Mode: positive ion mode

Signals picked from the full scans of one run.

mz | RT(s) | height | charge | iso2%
294.081 | 414 | 7.8e4 | - | -
222.116 | 414 | 6.9e4 | - | -
325.123 | 414 | 4.4e4 | - | -
72.081 | 415 | 5.0e5 | - | -
165.087 | 415 | 2.2e5 | - | -
161.092 | 415 | 1.1e5 | - | -
175.043 | 415 | 9.8e4 | - | -
496.147 | 415 | 7.9e4 | - | -
526.203 | 415 | 7.8e4 | - | -
196.022 | 415 | 5.5e4 | - | -
470.151 | 415 | 5.3e4 | - | -
203.066 | 415 | 5.3e4 | - | -
144.029 | 415 | 5.2e4 | - | -
422.035 | 415 | 4.5e4 | - | -
481.017 | 415 | 4.2e4 | - | -
404.118 | 417 | 1.8e5 | - | -
294.132 | 417 | 1.0e5 | - | -
601.334 | 417 | 6.3e4 | - | -
184.144 | 417 | 5.5e4 | - | -
189.985 | 417 | 4.6e4 | - | -
116.037 | 418 | 1.7e5 | - | -
123.097 | 418 | 1.5e5 | - | -
502.160 | 418 | 6.1e4 | - | -
157.134 | 418 | 5.6e4 | - | -
132.095 | 418 | 5.2e4 | - | -
100.075 | 418 | 4.7e4 | - | -
224.039 | 418 | 4.5e4 | - | -
435.080 | 418 | 4.5e4 | - | -
456.061 | 418 | 4.3e4 | - | -
117.068 | 420 | 4.4e5 | - | -
232.093 | 420 | 9.1e4 | - | -
548.140 | 420 | 4.3e4 | - | -
289.102 | 421 | 3.3e5 | 1 | -
527.200 | 421 | 2.9e5 | 1 | -
124.024 | 421 | 1.1e5 | - | -
413.141 | 421 | 7.6e4 | - | -
177.088 | 421 | 6.2e4 | - | -
168.077 | 421 | 5.8e4 | - | -
170.096 | 423 | 1.1e5 | - | -
255.008 | 423 | 6.2e4 | - | -
160.035 | 423 | 6.0e4 | - | -
130.123 | 423 | 5.6e4 | - | -
508.193 | 423 | 5.4e4 | - | -
236.998 | 423 | 4.4e4 | - | -
327.158 | 424 | 4.4e5 | 1 | -
209.003 | 424 | 1.0e5 | - | -
389.166 | 424 | 9.6e4 | - | -
146.165 | 424 | 8.6e4 | - | -
179.035 | 424 | 8.3e4 | - | -
174.998 | 424 | 8.1e4 | - | -
245.124 | 424 | 7.7e4 | - | -
242.076 | 424 | 6.2e4 | - | -
198.087 | 424 | 6.2e4 | - | -
226.122 | 426 | 4.2e5 | 1 | -
168.069 | 426 | 4.0e5 | - | -
270.148 | 426 | 3.7e5 | - | -
220.094 | 426 | 3.4e5 | - | -
206.077 | 426 | 2.7e5 | - | -
495.174 | 426 | 2.3e5 | 1 | -
335.157 | 426 | 2.1e5 | - | -
173.201 | 426 | 2.0e5 | - | -
509.189 | 426 | 1.8e5 | - | -
228.086 | 426 | 1.6e5 | - | -
331.063 | 426 | 1.3e5 | - | -
117.076 | 426 | 1.2e5 | - | -
116.080 | 426 | 1.1e5 | - | -
493.133 | 426 | 1.1e5 | - | -
457.303 | 426 | 7.7e4 | - | -
221.017 | 426 | 7.5e4 | - | -
159.186 | 426 | 7.3e4 | - | -
101.107 | 426 | 6.5e4 | - | -
175.090 | 426 | 5.5e4 | - | -
572.208 | 426 | 5.5e4 | - | -
501.063 | 427 | 3.7e5 | 1 | -
116.037 | 427 | 3.6e5 | - | -
205.118 | 427 | 3.4e5 | - | -
181.028 | 427 | 2.9e5 | - | -
116.064 | 427 | 1.9e5 | - | -
199.001 | 427 | 1.9e5 | - | -
517.037 | 427 | 1.6e5 | - | -
555.194 | 427 | 1.5e5 | - | -
219.019 | 427 | 1.5e5 | - | -
525.161 | 427 | 1.4e5 | - | -
231.134 | 427 | 1.2e5 | - | -
222.055 | 427 | 1.2e5 | - | -
140.002 | 427 | 1.2e5 | - | -
122.089 | 427 | 9.3e4 | - | -
306.129 | 427 | 9.0e4 | - | -
500.066 | 427 | 8.5e4 | - | -
483.052 | 427 | 7.9e4 | - | -
514.159 | 427 | 7.9e4 | - | -
239.087 | 427 | 6.6e4 | - | -
333.172 | 427 | 5.7e4 | - | -
200.997 | 427 | 5.7e4 | - | -
260.196 | 427 | 5.6e4 | - | -
576.134 | 427 | 5.3e4 | - | -
979.137 | 427 | 5.3e4 | - | -
122.049 | 427 | 4.9e4 | - | -
307.123 | 427 | 4.3e4 | - | -
526.157 | 429 | 5.0e5 | 1 | -
508.146 | 429 | 3.8e5 | 1 | -
283.132 | 429 | 3.5e5 | - | -
116.077 | 429 | 2.7e5 | - | -
536.142 | 429 | 2.0e5 | - | -
116.058 | 429 | 1.5e5 | - | -
158.092 | 429 | 1.5e5 | - | -
245.076 | 429 | 1.3e5 | - | -
177.160 | 429 | 9.4e4 | - | -
494.178 | 429 | 8.1e4 | - | -
600.158 | 429 | 6.8e4 | - | -
610.117 | 429 | 6.6e4 | - | -
481.114 | 429 | 6.0e4 | - | -
127.087 | 429 | 4.7e4 | - | -
291.070 | 429 | 4.6e4 | - | -
594.145 | 430 | 5.1e5 | 1 | -
494.131 | 430 | 5.0e5 | 1 | -
461.070 | 430 | 4.2e5 | 1 | -
157.097 | 430 | 3.3e5 | - | -
573.205 | 430 | 3.1e5 | 1 | -
424.144 | 430 | 3.0e5 | 1 | -
553.154 | 430 | 2.6e5 | - | -
465.152 | 430 | 2.4e5 | - | -
693.239 | 430 | 2.1e5 | - | -
686.227 | 430 | 2.0e5 | - | -
469.147 | 430 | 1.5e5 | - | -
609.193 | 430 | 1.5e5 | - | -
669.215 | 430 | 1.4e5 | - | -
495.055 | 430 | 1.3e5 | - | -
305.146 | 430 | 1.3e5 | - | -
426.104 | 430 | 1.3e5 | - | -
507.150 | 430 | 1.1e5 | - | -
570.182 | 430 | 1.0e5 | - | -
238.128 | 430 | 1.0e5 | - | -
578.176 | 430 | 1.0e5 | - | -
593.146 | 430 | 9.7e4 | - | -
532.171 | 430 | 8.4e4 | - | -
495.115 | 430 | 6.7e4 | - | -
542.154 | 430 | 6.1e4 | - | -
464.155 | 430 | 5.9e4 | - | -
450.139 | 430 | 5.7e4 | - | -
309.040 | 430 | 5.5e4 | - | -
143.118 | 430 | 5.0e4 | - | -
675.227 | 430 | 4.9e4 | - | -
468.152 | 430 | 4.7e4 | - | -
163.111 | 430 | 4.3e4 | - | -
376.134 | 432 | 3.5e5 | - | -
560.165 | 432 | 2.0e5 | - | -
571.180 | 432 | 1.9e5 | - | -
440.139 | 432 | 1.4e5 | - | -
497.142 | 432 | 1.3e5 | - | -
691.219 | 432 | 1.1e5 | - | -
539.154 | 432 | 1.0e5 | - | -
571.164 | 432 | 1.0e5 | - | -
315.118 | 432 | 9.3e4 | - | -
500.144 | 432 | 8.5e4 | - | -
517.171 | 432 | 7.6e4 | - | -
524.141 | 432 | 7.4e4 | - | -
555.088 | 432 | 7.3e4 | - | -
374.168 | 432 | 7.0e4 | - | -
259.105 | 432 | 6.5e4 | - | -
372.070 | 432 | 5.9e4 | - | -
331.002 | 432 | 5.8e4 | - | -
502.158 | 432 | 5.3e4 | - | -
233.046 | 432 | 4.7e4 | - | -
304.150 | 433 | 2.0e5 | - | -
515.152 | 433 | 1.5e5 | - | -
655.200 | 433 | 1.4e5 | - | -
350.088 | 433 | 1.3e5 | - | -
473.142 | 433 | 1.3e5 | - | -
373.171 | 433 | 1.2e5 | - | -
243.110 | 433 | 1.1e5 | - | -
258.108 | 433 | 9.1e4 | - | -
455.131 | 433 | 8.8e4 | - | -
342.103 | 433 | 7.7e4 | - | -
491.152 | 433 | 7.6e4 | - | -
420.094 | 433 | 7.5e4 | - | -
243.061 | 433 | 6.4e4 | - | -
452.321 | 433 | 4.5e4 | - | -
423.105 | 433 | 4.3e4 | - | -
511.158 | 435 | 4.8e5 | 1 | -
395.097 | 435 | 4.6e5 | - | -
130.050 | 435 | 3.2e5 | - | -
190.084 | 435 | 2.8e5 | - | -
468.137 | 435 | 2.6e5 | - | -
478.083 | 435 | 2.5e5 | - | -
201.039 | 435 | 2.4e5 | - | -
437.108 | 435 | 1.9e5 | - | -
493.148 | 435 | 1.8e5 | 1 | -
290.111 | 435 | 1.5e5 | - | -
576.157 | 435 | 1.4e5 | - | -
406.078 | 435 | 1.2e5 | - | -
510.162 | 435 | 1.2e5 | - | -
422.109 | 435 | 1.2e5 | - | -
189.039 | 435 | 1.1e5 | - | -
477.044 | 435 | 9.6e4 | - | -
353.118 | 435 | 8.5e4 | - | -
553.171 | 435 | 8.3e4 | - | -
412.124 | 435 | 7.1e4 | - | -
213.087 | 435 | 6.9e4 | - | -
552.172 | 435 | 6.6e4 | - | -
